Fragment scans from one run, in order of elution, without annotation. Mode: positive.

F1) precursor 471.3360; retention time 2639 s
174.099, 548
194.993, 597
201.119, 609
214.122, 548
237.186, 573
252.135, 560
265.955, 573
300.199, 621
301.247, 536
358.237, 548
401.313, 512
406.396, 573
410.326, 536
440.365, 548
461.792, 585
468.333, 999
468.366, 548
469.356, 950

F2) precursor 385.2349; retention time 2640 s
107.092, 184
162.126, 232
166.120, 189
227.857, 243
265.243, 248
273.191, 167
298.125, 216
322.310, 313
338.337, 238
339.395, 167
366.370, 189
367.353, 178
369.154, 232
375.253, 216
382.958, 265
383.203, 259
383.261, 999
385.238, 551

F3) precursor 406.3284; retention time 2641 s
159.114, 263
161.125, 297
163.154, 274
165.155, 263
173.131, 542
185.096, 263
189.157, 303
189.176, 257
191.180, 257
192.136, 263
199.155, 263
217.188, 251
231.177, 285
233.182, 291
235.203, 268
245.193, 440
356.797, 308
406.333, 999

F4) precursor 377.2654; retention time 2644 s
132.956, 171
155.015, 265
168.109, 149
189.091, 137
299.121, 175
308.279, 179
312.817, 145
313.035, 188
317.247, 316
318.164, 47
322.217, 154
327.957, 115
362.392, 73
373.425, 81
374.691, 128
375.227, 175
375.323, 384
377.262, 999

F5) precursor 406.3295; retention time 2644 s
133.098, 211
135.002, 211
139.103, 215
149.130, 233
161.135, 233
174.099, 215
184.076, 388
184.115, 194
236.121, 215
245.196, 245
264.263, 202
265.288, 194
270.970, 202
306.278, 478
324.299, 237
362.331, 237
396.171, 224
406.327, 999

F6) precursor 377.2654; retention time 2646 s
151.160, 148
163.898, 114
196.061, 119
225.238, 252
258.777, 163
317.236, 183
321.251, 143
333.210, 218
334.333, 143
343.307, 247
346.224, 114
359.219, 153
374.337, 94
375.145, 183
375.221, 178
375.253, 302
375.333, 153
377.264, 999

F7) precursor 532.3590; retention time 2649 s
100.077, 191
149.035, 156
151.082, 198
167.095, 156
188.103, 152
258.187, 245
281.048, 198
281.176, 152
283.274, 188
316.208, 159
388.300, 152
496.795, 198
511.389, 159
521.380, 163
529.391, 319
530.319, 230
530.367, 230
532.357, 999

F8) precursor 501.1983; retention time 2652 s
107.086, 409
144.081, 518
188.108, 400
194.998, 654
199.000, 509
201.005, 418
201.115, 590
216.136, 999
216.169, 445
217.158, 436
229.140, 436
255.070, 390
258.204, 454
259.193, 454
302.234, 509
339.196, 454
482.171, 454
499.360, 472

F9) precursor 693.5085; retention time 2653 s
158.095, 259
168.958, 254
326.302, 360
413.267, 280
416.089, 254
439.388, 243
477.180, 254
485.228, 259
651.706, 248
689.487, 328
689.499, 465
689.537, 264
690.556, 396
691.387, 270
691.491, 677
691.613, 328
691.703, 270
693.502, 999

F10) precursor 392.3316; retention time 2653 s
107.094, 285
124.042, 280
135.115, 243
155.009, 424
161.132, 233
162.153, 259
172.113, 248
221.218, 238
224.140, 233
225.157, 233
227.130, 233
252.175, 269
273.338, 280
305.228, 264
306.160, 238
373.194, 264
376.305, 238
392.326, 999

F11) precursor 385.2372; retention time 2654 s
99.082, 203
106.069, 203
150.969, 161
154.189, 129
193.189, 170
194.954, 143
200.135, 166
252.090, 166
275.232, 230
339.346, 157
366.179, 189
367.329, 110
382.280, 143
382.307, 129
383.207, 230
383.272, 327
383.323, 295
385.235, 999

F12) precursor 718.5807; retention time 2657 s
127.091, 495
184.073, 925
184.093, 405
237.091, 438
265.253, 405
301.295, 405
348.978, 462
434.252, 429
493.352, 471
499.062, 503
556.531, 999
575.534, 570
577.513, 462
654.553, 413
663.660, 454
674.487, 429
714.495, 503
716.559, 462

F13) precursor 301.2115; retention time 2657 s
91.054, 119
137.012, 111
143.078, 125
154.963, 108
161.157, 91
164.805, 116
180.095, 122
181.092, 125
201.101, 80
212.238, 136
228.908, 97
238.907, 122
253.016, 91
284.150, 113
299.066, 113
299.303, 83
301.213, 999

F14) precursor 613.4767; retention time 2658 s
139.103, 382
150.866, 406
180.052, 367
180.095, 421
208.135, 421
280.196, 359
329.229, 359
417.254, 382
420.245, 367
452.256, 382
501.199, 734
569.186, 546
577.133, 421
598.401, 375
610.441, 570
611.194, 382
611.465, 999
613.473, 788

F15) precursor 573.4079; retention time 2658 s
203.132, 566
243.201, 566
275.103, 628
295.025, 443
321.247, 505
350.149, 536
387.296, 494
427.281, 505
434.227, 453
462.398, 484
521.946, 453
570.180, 433
570.353, 783
570.406, 556
570.490, 515
571.233, 505
571.493, 598
573.407, 999

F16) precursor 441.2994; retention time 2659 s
123.127, 364
124.937, 390
134.132, 440
177.169, 313
183.118, 398
204.178, 339
230.044, 322
383.296, 381
387.277, 339
392.318, 390
405.362, 372
421.298, 423
422.327, 330
438.313, 381
439.154, 398
439.177, 423
439.259, 322
441.303, 999

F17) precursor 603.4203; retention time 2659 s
169.101, 376
175.140, 367
179.005, 393
181.079, 350
192.185, 401
254.125, 376
325.219, 359
325.265, 444
327.226, 427
351.404, 367
394.341, 359
459.397, 367
476.160, 384
518.373, 367
526.298, 367
601.395, 461
601.440, 615
601.479, 999

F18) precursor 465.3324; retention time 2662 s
147.121, 110
152.063, 112
159.111, 115
162.092, 115
165.088, 130
204.121, 120
218.159, 136
225.981, 115
242.117, 143
305.173, 117
307.003, 130
310.174, 120
367.222, 128
381.270, 117
417.252, 167
462.218, 112
463.289, 167
465.328, 999

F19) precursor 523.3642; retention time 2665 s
97.097, 198
149.130, 180
174.937, 185
209.077, 326
216.986, 202
218.168, 229
238.965, 189
256.170, 233
303.162, 194
307.111, 176
341.309, 269
413.890, 224
437.193, 207
504.460, 198
520.383, 233
521.177, 194
521.381, 273
523.360, 999

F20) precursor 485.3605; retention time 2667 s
103.981, 67
135.129, 66
149.998, 70
150.057, 63
173.056, 63
173.143, 65
198.992, 65
200.059, 69
328.216, 62
328.338, 72
354.909, 66
421.959, 63
424.323, 63
439.146, 76
482.385, 122
483.288, 93
483.352, 143
485.360, 999

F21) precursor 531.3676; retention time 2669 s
177.056, 302
180.111, 296
181.205, 308
213.160, 325
250.188, 349
259.760, 379
266.177, 325
292.229, 284
406.380, 284
460.370, 272
463.302, 313
476.274, 290
507.286, 313
513.338, 272
528.400, 308
528.443, 302
529.388, 745
531.362, 999

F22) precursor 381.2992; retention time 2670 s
82.915, 556
124.098, 506
163.145, 518
172.978, 556
186.084, 518
245.125, 569
291.278, 506
301.213, 595
321.155, 595
331.724, 670
340.157, 645
361.269, 506
365.176, 595
378.296, 695
378.395, 607
379.204, 936
379.276, 999
379.345, 531

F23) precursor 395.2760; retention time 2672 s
157.077, 317
172.121, 331
209.132, 599
213.160, 317
213.186, 303
215.133, 303
251.201, 379
268.045, 324
269.183, 344
314.187, 289
323.232, 296
350.388, 317
375.318, 338
392.328, 586
393.264, 296
393.313, 999
393.385, 282
395.275, 785

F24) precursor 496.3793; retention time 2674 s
96.952, 285
200.978, 285
201.111, 490
228.140, 327
228.172, 315
249.248, 272
260.180, 272
284.211, 272
299.266, 303
300.228, 999
301.237, 351
302.241, 333
324.187, 315
472.165, 321
480.350, 406
493.405, 394
494.563, 527
496.380, 751

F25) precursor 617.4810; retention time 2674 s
108.975, 257
119.097, 333
219.159, 267
294.701, 237
301.211, 697
319.231, 247
334.267, 232
343.137, 232
377.231, 222
501.190, 525
547.370, 222
557.399, 328
557.432, 278
571.382, 257
614.369, 328
614.466, 363
615.403, 590
615.479, 999

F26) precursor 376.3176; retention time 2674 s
146.091, 679
160.973, 622
177.140, 603
185.133, 792
186.964, 867
211.112, 792
226.119, 848
295.237, 622
332.296, 641
335.049, 999
338.143, 830
341.232, 754
349.157, 773
359.159, 698
359.306, 679
365.772, 679
373.218, 679
374.266, 641

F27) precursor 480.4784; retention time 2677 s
105.073, 352
124.939, 366
140.071, 381
142.945, 316
190.115, 338
191.043, 374
252.261, 553
316.189, 345
386.385, 388
397.950, 366
447.996, 316
450.808, 352
461.204, 690
462.466, 769
463.470, 690
465.358, 366
478.515, 316
480.477, 999

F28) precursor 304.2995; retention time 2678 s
114.056, 178
139.982, 211
212.237, 178
213.250, 142
240.088, 167
240.906, 142
280.928, 149
291.148, 116
302.215, 247
302.694, 134
304.296, 999

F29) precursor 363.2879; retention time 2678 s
112.085, 101
127.037, 32
158.966, 319
158.986, 106
214.148, 32
244.117, 250
269.023, 282
271.143, 181
300.278, 213
305.176, 175
341.056, 207
347.305, 133
360.366, 292
361.162, 159
361.195, 223
361.257, 207
361.284, 276
363.289, 999

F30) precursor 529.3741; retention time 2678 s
165.086, 133
171.113, 157
188.105, 151
197.112, 133
218.150, 127
232.135, 160
263.242, 145
282.273, 157
401.193, 145
415.275, 163
427.265, 122
469.355, 125
526.239, 130
526.453, 139
527.324, 142
527.358, 359
527.763, 178
529.368, 999

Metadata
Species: Mus musculus
Acquired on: maXis
Study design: Mass spectrometry of mouse samples from a maternal immune stimulation model of autism. Samples cover feces, intestine, cecum, brain and serum, plus plant feed and control runs.
Material: feces
Title: Autism MIA mouse model 20140808
